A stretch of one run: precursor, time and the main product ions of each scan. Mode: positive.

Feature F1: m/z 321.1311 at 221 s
303.1408 100
277.0950 16
251.0786 10
207.0524 9
261.1218 7
303.0954 7
289.1173 6
149.0221 6
195.0401 4
282.3526 4

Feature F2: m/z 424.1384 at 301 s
263.0576 100
336.0863 95
293.0682 66
381.1203 63
248.0340 56
292.0604 28
222.0182 28
351.1084 19
249.0417 17
337.0932 14
306.0745 7
219.0299 7
307.0811 6
319.0829 5

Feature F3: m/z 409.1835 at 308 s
409.1817 100
233.0692 20
277.0954 18
365.1476 15
251.0800 14
321.1221 10
207.0533 7
259.0836 4
303.1109 4
163.0272 2
347.1378 2
205.0905 2

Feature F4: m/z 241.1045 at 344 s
241.1048 100
213.0916 3
185.0954 3
213.1276 3
199.1115 2
133.0748 2
213.0552 2
108.0802 1
169.0477 1
74.0913 1
185.0182 1
134.0717 1
186.0108 1
101.1289 1
217.9954 1
72.0002 1

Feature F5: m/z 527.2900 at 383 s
527.2933 100
526.2911 32

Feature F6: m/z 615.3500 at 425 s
615.3457 100
614.3435 13

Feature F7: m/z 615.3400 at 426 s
615.3456 100
610.3914 1

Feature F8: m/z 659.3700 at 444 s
658.3693 100
659.3718 72

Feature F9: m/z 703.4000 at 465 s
703.3973 100
562.3650 1
110.9704 1

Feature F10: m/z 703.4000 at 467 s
702.3949 100
703.3972 63

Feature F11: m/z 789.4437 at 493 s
789.4442 100
782.2565 1

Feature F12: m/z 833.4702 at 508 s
833.4702 100
617.2600 1

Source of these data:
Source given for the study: environmental samples
Acquired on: Q Exactive
Preparation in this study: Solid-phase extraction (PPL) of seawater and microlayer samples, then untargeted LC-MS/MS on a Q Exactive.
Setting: seaspray mesocosm
Extract: solid-phase extraction (PPL)
Material: sea surface microlayer
Study: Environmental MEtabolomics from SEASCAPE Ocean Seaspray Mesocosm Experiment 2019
